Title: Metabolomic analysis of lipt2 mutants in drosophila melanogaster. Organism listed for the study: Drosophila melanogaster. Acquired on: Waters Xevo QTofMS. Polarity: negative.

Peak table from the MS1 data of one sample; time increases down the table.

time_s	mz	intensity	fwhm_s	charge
43	105.014	2.0e0	4	-
44	215.033	1.1e1	7	-
44	202.026	4.1e0	4	-
45	112.987	1.4e1	8	-
45	243.068	1.1e1	4	-
45	242.971	8.0e0	6	-
45	87.048	2.7e0	5	-
46	218.006	6.1e0	7	-
46	244.965	5.1e0	6	-
46	299.000	4.1e0	6	-
47	351.044	1.0e1	4	-
47	212.097	7.1e0	4	-
48	142.017	5.1e0	5	-
48	222.103	5.1e0	6	-
49	783.219	8.1e0	3	-
49	201.027	4.8e0	6	-
51	228.050	1.5e1	8	-
52	387.123	5.1e0	5	-
52	118.917	1.1e1	8	-
53	287.055	9.1e0	6	-
54	148.045	1.5e1	9	-
54	227.004	8.1e0	6	-
54	71.018	4.1e0	5	-
55	114.017	9.1e0	6	-
56	134.037	1.2e1	8	-
56	240.969	9.1e0	6	1
57	204.006	3.0e0	7	-
57	60.015	6.1e0	9	-
58	124.009	1.3e1	12	-
59	242.969	7.1e0	5	-
59	142.974	1.3e1	5	-
61	133.017	9.9e0	4	-
61	113.023	5.1e0	6	-
62	75.007	1.5e1	5	-
62	105.014	6.0e0	7	-
63	179.056	1.3e1	6	-
63	103.004	1.0e1	8	-
63	314.909	8.8e0	4	-
63	98.969	6.3e0	7	-
63	405.088	5.1e0	6	-
64	159.030	1.4e1	8	-
64	105.022	6.1e0	7	-
64	425.073	5.1e0	5	-
64	232.907	5.1e0	7	-
65	89.026	1.3e1	10	-
65	140.018	1.0e1	5	-
65	147.033	9.1e0	5	-
66	74.942	1.3e1	4	-
66	60.021	5.1e0	6	-
66	98.184	3.7e0	5	-
66	219.004	4.1e0	6	-
68	130.021	9.1e0	7	-
68	87.012	7.1e0	9	-
68	477.065	5.1e0	4	-
69	103.000	1.2e1	8	-
69	389.081	6.1e0	6	-
70	74.940	9.1e0	4	-
70	101.024	7.7e0	7	-
70	92.929	5.1e0	7	-
70	57.032	3.0e0	5	-
71	85.029	1.4e1	8	-
71	174.008	1.1e1	7	-
71	192.016	6.7e0	8	-
71	108.902	6.1e0	5	-
71	168.987	2.0e0	6	-
73	170.839	5.1e0	8	-
73	148.061	2.0e0	6	-
73	124.008	9.1e0	6	-
73	60.018	4.1e0	5	-
74	237.018	7.6e0	5	-
74	261.022	7.3e0	6	-
75	520.060	2.0e0	8	-
76	163.023	1.2e1	6	-
76	168.995	6.1e0	4	-
77	192.053	8.0e0	3	-
77	71.017	4.1e0	6	-
77	167.844	2.0e0	5	-
77	287.066	4.1e0	4	-
77	131.037	2.0e0	6	-
78	240.970	1.3e1	10	-
78	101.021	9.0e0	4	-
79	124.991	9.1e0	4	-
80	142.020	7.1e0	7	-
81	152.993	1.3e1	6	-
81	70.943	3.9e0	3	-
82	78.956	1.3e1	3	-
84	128.956	4.1e0	6	-
84	142.981	1.3e1	8	-
84	60.016	4.1e0	4	-
87	179.061	1.3e1	3	-
87	143.022	3.0e0	6	-
88	175.049	2.0e0	6	-
90	105.014	3.0e0	8	-
92	179.049	8.1e0	7	-
93	60.016	5.1e0	13	-
94	105.014	3.0e0	8	-
95	242.083	1.1e1	7	-
96	114.058	5.1e0	10	-
97	242.965	1.1e1	3	-
98	191.019	1.4e1	6	-
98	60.016	5.1e0	13	-
99	170.837	4.1e0	3	-
101	142.022	1.1e1	7	-
102	337.072	1.1e1	4	-
102	158.993	7.1e0	10	-
103	91.003	3.0e0	6	-
107	231.024	4.1e0	4	-
108	142.016	7.1e0	6	-
108	116.925	5.1e0	5	-
109	188.975	7.1e0	9	-
112	103.040	7.1e0	8	-
112	244.969	5.1e0	6	-
112	203.988	5.1e0	8	-
113	231.980	3.0e0	5	-
114	116.972	3.0e0	6	-
115	60.014	5.1e0	8	-
115	142.017	9.1e0	3	-
118	179.055	3.0e0	7	-
118	157.997	3.0e0	10	-
119	284.998	5.1e0	4	-
119	142.022	1.3e1	12	-
119	242.967	1.0e1	6	-
120	403.002	2.0e0	4	-
121	155.007	4.1e0	5	-
126	60.020	8.1e0	8	-
127	114.056	3.0e0	6	-
129	220.999	5.1e0	5	-
130	421.079	8.1e0	4	-
130	158.994	7.1e0	6	-
131	96.971	6.1e0	6	-
133	91.002	5.1e0	6	-
134	188.975	9.8e0	22	-
140	218.010	7.1e0	2	-
143	78.958	2.0e0	5	-
143	308.080	1.2e1	3	-
143	128.958	6.1e0	7	-
145	328.066	1.3e1	7	-
145	142.019	9.1e0	14	-
147	309.038	5.1e0	4	-
148	105.023	3.0e0	6	-
149	60.022	6.1e0	5	-
150	187.006	3.0e0	7	-
150	223.025	4.1e0	5	-
150	284.983	3.0e0	4	-
152	118.921	9.5e0	4	-
153	112.984	1.4e1	9	-
153	203.997	3.0e0	6	-
154	118.917	1.5e1	3	-
154	142.024	1.0e1	4	-
158	112.986	1.4e1	3	-
158	105.015	3.0e0	6	-
159	241.972	2.0e0	4	-
161	89.022	4.1e0	10	-
161	142.978	1.1e1	6	-
161	223.019	4.1e0	6	-
162	102.953	5.1e0	6	-
164	326.117	1.3e1	6	-
164	240.968	1.2e1	7	-
164	114.055	5.1e0	15	-
165	89.028	4.1e0	6	-
166	218.010	7.1e0	3	-
166	414.162	1.1e1	6	-
169	242.969	1.1e1	8	-
171	142.022	1.0e1	12	-
173	60.019	7.1e0	6	-
173	218.010	7.7e0	5	-
173	96.971	5.1e0	6	-
174	116.972	3.0e0	4	-
175	144.046	1.5e1	7	-
175	203.081	1.4e1	7	-
175	60.015	5.1e0	7	-
175	158.066	1.2e1	6	-
175	89.024	5.1e0	6	-
178	168.846	4.1e0	6	-
179	128.963	4.1e0	5	-
181	96.966	7.1e0	6	-
182	172.833	3.0e0	6	-
184	87.048	2.0e0	7	-
185	96.969	5.1e0	4	-
188	147.067	4.1e0	6	-
188	143.022	3.0e0	5	-
188	187.015	2.0e0	9	-
188	174.965	2.0e0	12	-
189	118.919	9.1e0	15	-
192	243.967	3.0e0	5	-
193	142.015	1.3e1	5	-
194	116.975	6.1e0	6	-
194	102.957	7.1e0	2	-
196	168.830	2.0e0	6	-
198	116.970	6.1e0	4	-
199	89.026	7.1e0	6	-
199	172.833	4.1e0	6	-
201	125.048	3.0e0	9	-
202	240.966	1.5e1	8	-
203	184.053	3.0e0	7	-
204	70.944	6.1e0	7	-
204	60.018	6.1e0	11	-
204	244.965	4.1e0	5	-
206	242.969	1.0e1	8	-
206	299.009	8.1e0	3	-
206	89.029	4.1e0	5	-
206	105.020	4.1e0	5	-
207	157.999	6.1e0	6	-
207	87.045	4.1e0	10	-
208	244.960	5.1e0	5	-
208	197.039	4.1e0	9	-
208	243.969	3.0e0	10	-
210	134.875	2.0e0	6	-
212	243.969	3.0e0	10	-
215	299.002	8.1e0	6	-
215	104.956	2.0e0	7	-
218	172.832	4.1e0	8	-
219	170.829	6.1e0	4	-
220	105.020	5.1e0	7	-
221	93.039	4.1e0	5	-
221	90.999	4.1e0	3	-
221	201.026	4.1e0	5	-
221	228.160	4.1e0	8	-
221	193.073	3.0e0	3	-
223	142.021	1.1e1	8	-
223	122.025	5.7e0	7	-
223	168.838	4.1e0	4	-
223	148.061	2.0e0	5	-
225	89.025	6.1e0	25	-
226	244.964	6.1e0	3	-
227	125.041	4.1e0	3	-
228	60.020	7.0e0	7	-
229	242.967	9.1e0	8	-
229	105.016	5.1e0	6	-
229	117.054	3.0e0	8	-
232	142.018	1.2e1	8	-
233	89.021	4.1e0	4	-
234	244.970	6.1e0	7	-
234	170.840	5.1e0	7	-
235	87.044	4.4e0	10	-
237	144.977	3.0e0	6	-
238	188.976	9.1e0	17	-
238	117.021	1.0e1	6	-
239	73.029	3.0e0	5	-
240	299.001	8.1e0	6	-
240	60.015	7.1e0	6	-
241	128.963	6.1e0	5	-
241	218.006	1.2e1	6	-
241	61.017	2.0e0	6	-
242	87.002	3.0e0	4	-
245	116.007	1.0e1	6	-
245	89.023	8.0e0	6	-
247	730.090	8.1e0	6	-
250	170.831	5.1e0	4	-
251	96.964	7.4e0	7	-
252	218.008	1.0e1	5	-
255	232.992	8.1e0	10	-
256	89.028	7.1e0	6	-
256	192.957	2.0e0	7	-
257	117.020	7.1e0	6	-
257	101.023	7.7e0	4	-
258	142.019	1.3e1	4	-
258	87.044	8.1e0	7	-
259	228.160	6.1e0	6	-
259	118.921	4.8e0	8	-
262	218.009	1.0e1	8	-
262	83.051	2.0e0	7	-
262	240.975	1.1e1	5	-
263	223.019	4.1e0	5	-
264	87.049	6.1e0	8	-
264	114.057	5.1e0	6	-
265	242.961	9.1e0	6	-
265	170.831	5.1e0	3	-
266	158.001	4.1e0	6	-
266	61.017	4.0e0	5	-
267	232.991	1.0e1	6	-
269	218.002	9.1e0	7	-
269	91.003	5.1e0	4	-
269	144.983	3.0e0	8	-
269	242.972	1.0e1	6	-
270	179.056	3.0e0	9	-
271	113.985	1.0e1	4	-
271	133.012	5.1e0	6	-
271	197.031	5.1e0	3	-
271	180.971	5.1e0	4	-
272	89.022	7.1e0	5	-
273	299.001	7.1e0	3	-
273	103.043	2.0e0	8	-
274	188.969	8.1e0	6	-
274	96.970	7.1e0	4	-
275	142.019	1.1e1	15	-
275	60.018	7.1e0	22	-
276	96.962	9.1e0	12	-
277	344.043	1.5e1	4	-
277	128.957	1.0e1	6	-
278	182.984	8.1e0	9	-
278	87.046	8.1e0	6	-
280	232.986	9.1e0	5	-
281	184.053	3.0e0	5	-
282	349.088	1.4e1	4	-
282	142.022	1.2e1	8	-
283	156.104	4.1e0	8	-
285	142.018	1.2e1	4	-
285	172.832	1.2e1	6	-
285	96.963	9.2e0	8	-
286	188.973	1.2e1	10	-
287	218.003	8.1e0	11	-
287	60.018	6.7e0	10	-
287	240.970	1.1e1	4	-
287	136.871	3.0e0	4	-
290	244.961	8.1e0	6	-
290	158.993	6.1e0	6	-
291	89.023	9.7e0	8	-
291	87.044	9.1e0	11	-
291	218.133	3.0e0	5	-
292	91.002	3.0e0	6	-
293	174.043	1.4e1	6	-
293	166.998	9.1e0	6	-
293	186.071	2.0e0	6	-
294	226.024	1.0e1	5	-
294	133.012	8.1e0	4	-
294	168.839	1.3e1	6	-
294	174.826	1.0e1	6	-
294	242.973	1.0e1	5	-
295	70.944	6.1e0	7	-
296	218.010	1.1e1	7	-
296	129.020	8.1e0	5	-
296	184.062	8.1e0	4	-
297	111.030	2.0e0	7	-
298	157.993	5.5e0	8	-
299	89.023	8.0e0	7	-
300	87.043	9.1e0	4	-
301	240.969	1.3e1	13	-
301	244.967	8.3e0	6	-
301	275.012	1.0e1	6	-
301	171.063	4.1e0	5	-
301	114.051	3.0e0	5	-
302	484.953	1.2e1	7	-
302	72.944	4.1e0	10	-
303	614.099	1.0e1	6	-
303	158.987	7.6e0	10	-
303	470.945	3.0e0	6	-
304	614.111	1.1e1	7	-
304	60.018	7.0e0	3	-
304	191.090	4.1e0	7	-
304	424.930	7.1e0	8	-
306	78.954	3.0e0	7	-
306	128.961	6.1e0	12	-
307	168.840	1.3e1	6	-
307	171.073	5.1e0	6	-
307	105.015	3.0e0	7	-
308	188.974	1.0e1	8	-
308	188.057	3.0e0	5	-
308	158.993	1.1e1	12	-
310	138.981	9.1e0	10	-
310	89.024	6.1e0	6	-
310	228.056	5.1e0	4	-
311	142.023	1.5e1	3	-
311	60.020	8.7e0	11	-
311	179.055	3.0e0	5	-
312	87.044	1.4e1	6	-
313	206.971	7.0e0	7	-
313	61.020	4.3e0	8	-
313	218.000	9.1e0	9	-
314	201.024	7.1e0	10	-
317	85.032	3.0e0	6	-
318	242.967	1.0e1	6	-
318	128.964	6.1e0	5	-
318	90.995	2.0e0	6	-
319	182.964	6.1e0	4	-
319	172.985	4.1e0	5	-
321	118.922	6.1e0	6	-
321	87.051	6.1e0	6	-
322	174.831	5.1e0	6	-
322	372.974	2.0e0	6	-
322	399.011	7.1e0	4	-
322	60.016	7.1e0	6	-
324	159.065	4.1e0	6	-
324	78.961	3.0e0	6	-
325	376.951	5.1e0	8	-
325	104.951	2.0e0	4	-
327	169.052	1.1e1	4	-
327	191.096	7.1e0	8	-
327	270.968	2.0e0	5	-
327	158.985	7.1e0	4	-
328	172.826	7.1e0	5	-
328	89.025	4.1e0	2	-
329	299.008	5.1e0	5	-
329	111.010	5.1e0	6	-
331	188.972	1.2e1	13	-
331	61.021	4.1e0	4	-
332	240.969	1.5e1	13	-
332	91.003	4.8e0	9	-
333	89.021	7.1e0	6	-
333	101.026	6.0e0	4	-
334	351.055	6.1e0	5	-
334	242.972	1.0e1	6	-
334	87.045	5.1e0	5	-
334	223.023	5.1e0	9	-
335	118.920	7.1e0	4	-
336	70.946	5.1e0	4	-
336	120.036	5.1e0	8	-
336	209.008	4.1e0	9	-
336	128.959	7.8e0	5	-
337	90.998	4.1e0	3	-
